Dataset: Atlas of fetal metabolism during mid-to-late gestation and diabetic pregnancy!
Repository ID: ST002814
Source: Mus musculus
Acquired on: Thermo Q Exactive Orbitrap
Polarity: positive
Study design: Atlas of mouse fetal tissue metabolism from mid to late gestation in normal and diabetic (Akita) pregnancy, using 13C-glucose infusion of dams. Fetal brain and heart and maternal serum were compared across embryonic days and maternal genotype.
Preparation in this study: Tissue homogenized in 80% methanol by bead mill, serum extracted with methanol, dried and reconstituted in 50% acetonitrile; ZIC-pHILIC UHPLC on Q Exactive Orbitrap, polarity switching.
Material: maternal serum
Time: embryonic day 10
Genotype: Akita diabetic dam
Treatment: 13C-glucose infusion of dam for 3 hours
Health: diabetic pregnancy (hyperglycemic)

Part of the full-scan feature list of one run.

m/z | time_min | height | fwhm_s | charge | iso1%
290.0032 | 17.21 | 1.9e4 | 21 | - | -
176.8510 | 17.26 | 1.3e5 | 10 | - | -
94.9402 | 17.26 | 8.1e4 | 24 | - | -
143.9263 | 17.26 | 6.1e4 | 24 | - | -
94.9337 | 17.26 | 5.0e4 | 20 | - | -
336.8092 | 17.26 | 2.6e4 | 17 | - | -
94.9347 | 17.26 | 1.9e4 | 14 | - | -
750.6430 | 17.26 | 1.6e4 | 14 | - | -
157.9791 | 17.26 | 1.4e4 | 21 | - | -
89.0688 | 17.32 | 4.6e4 | 28 | - | -
172.9189 | 17.32 | 3.7e4 | 45 | - | -
232.0395 | 17.32 | 3.3e4 | 38 | - | -
245.9779 | 17.32 | 1.2e4 | 14 | - | -
144.9817 | 17.38 | 1.6e4 | 183 | - | -
230.1392 | 17.38 | 1.4e4 | 228 | - | -
115.0946 | 17.44 | 6.7e3 | 321 | - | -
84.0812 | 17.44 | 6.3e3 | 321 | - | -
218.1022 | 17.55 | 4.6e3 | 22 | - | -
388.8023 | 17.61 | 1.2e4 | 36 | - | -
730.6876 | 17.61 | 6.3e3 | 18 | - | -
504.7323 | 17.61 | 5.8e3 | 18 | - | -
242.8838 | 17.61 | 5.1e3 | 14 | - | -
320.8355 | 17.67 | 1.4e4 | 25 | - | -
332.8408 | 17.67 | 7.1e3 | 15 | - | -
277.1980 | 17.67 | 7.0e3 | 270 | - | -
712.7145 | 17.67 | 6.8e3 | 18 | - | -
212.0521 | 17.67 | 5.8e3 | 32 | - | -
630.7307 | 17.67 | 5.6e3 | 22 | - | -
550.7577 | 17.67 | 5.5e3 | 15 | - | -
690.7317 | 17.67 | 4.7e3 | 15 | - | -
428.7959 | 17.67 | 3.8e3 | 14 | - | -
238.8903 | 17.73 | 2.3e4 | 25 | - | -
428.8205 | 17.73 | 1.9e4 | 29 | - | -
612.7582 | 17.73 | 9.9e3 | 25 | - | -
490.8206 | 17.73 | 8.0e3 | 25 | - | -
282.8797 | 17.73 | 7.0e3 | 18 | - | -
592.7746 | 17.73 | 7.0e3 | 22 | - | -
368.8182 | 17.73 | 6.7e3 | 18 | - | -
512.8028 | 17.73 | 6.5e3 | 18 | - | -
212.9111 | 17.73 | 6.2e3 | 18 | - | -
450.8025 | 17.73 | 6.1e3 | 22 | - | -
250.8963 | 17.73 | 5.5e3 | 14 | - | -
371.9878 | 17.73 | 5.3e3 | 18 | - | -
360.8274 | 17.73 | 5.3e3 | 14 | - | -
101.0711 | 17.73 | 4.5e3 | 127 | - | -
294.8851 | 17.73 | 4.4e3 | 14 | - | -
308.8549 | 17.73 | 3.8e3 | 14 | - | -
492.7660 | 17.73 | 3.6e3 | 22 | - | -
328.8645 | 17.80 | 3.2e4 | 33 | - | -
574.8025 | 17.80 | 1.3e4 | 29 | - | -
268.8627 | 17.80 | 1.1e4 | 33 | - | -
372.8284 | 17.80 | 8.9e3 | 33 | - | -
390.8646 | 17.80 | 7.2e3 | 29 | - | -
516.8415 | 17.80 | 7.0e3 | 22 | - | -
596.7845 | 17.80 | 6.6e3 | 18 | - | -
410.8165 | 17.80 | 6.5e3 | 18 | - | -
304.8616 | 17.80 | 6.1e3 | 22 | - | -
330.8620 | 17.80 | 5.4e3 | 18 | - | -
344.8532 | 17.80 | 5.2e3 | 18 | - | -
398.8144 | 17.80 | 5.1e3 | 18 | - | -
218.8591 | 17.80 | 5.1e3 | 14 | - | -
434.8285 | 17.80 | 4.5e3 | 22 | - | -
187.0958 | 17.80 | 4.0e3 | 119 | - | -
266.8646 | 17.85 | 7.4e4 | 33 | - | -
350.8466 | 17.85 | 1.9e4 | 33 | - | -
196.8774 | 17.85 | 1.6e4 | 33 | - | -
412.8468 | 17.85 | 1.3e4 | 33 | - | -
208.9381 | 17.85 | 1.3e4 | 29 | - | -
200.9349 | 17.85 | 1.0e4 | 40 | - | -
316.8674 | 17.85 | 9.5e3 | 29 | - | -
152.9719 | 17.85 | 6.6e3 | 47 | - | -
338.8495 | 17.85 | 5.8e3 | 18 | - | -
372.8615 | 17.85 | 5.5e3 | 22 | - | -
258.8515 | 17.85 | 5.2e3 | 22 | - | -
184.9195 | 17.91 | 1.6e5 | 54 | - | -
156.9451 | 17.91 | 3.1e4 | 51 | - | -
212.0133 | 17.91 | 2.5e4 | 43 | - | -
142.0262 | 17.91 | 2.4e4 | 90 | - | -
222.9166 | 17.91 | 2.0e4 | 40 | - | -
394.8445 | 17.91 | 1.5e4 | 36 | - | -
290.8831 | 17.91 | 1.4e4 | 54 | - | -
211.9565 | 17.91 | 1.2e4 | 87 | - | -
278.9112 | 17.91 | 8.9e3 | 61 | - | -
500.8678 | 17.91 | 8.8e3 | 43 | - | -
266.9061 | 17.91 | 8.8e3 | 51 | - | -
558.8288 | 17.91 | 7.9e3 | 33 | - | -
228.0059 | 17.91 | 7.4e3 | 80 | - | -
300.8938 | 17.91 | 7.0e3 | 80 | - | -
212.9402 | 17.91 | 6.9e3 | 94 | - | -
196.9374 | 17.91 | 6.8e3 | 58 | - | -
322.9013 | 17.91 | 6.5e3 | 76 | - | -
219.0260 | 17.91 | 6.2e3 | 79 | - | -
145.9304 | 17.91 | 6.0e3 | 51 | - | -
144.9080 | 17.91 | 5.9e3 | 33 | - | -
182.9485 | 17.91 | 5.8e3 | 40 | - | -
382.8404 | 17.91 | 5.7e3 | 29 | - | -
268.9014 | 17.91 | 5.7e3 | 54 | - | -
148.0963 | 17.91 | 5.7e3 | 321 | - | -
144.8808 | 17.91 | 5.2e3 | 32 | - | -
224.0617 | 17.91 | 4.8e3 | 43 | - | -
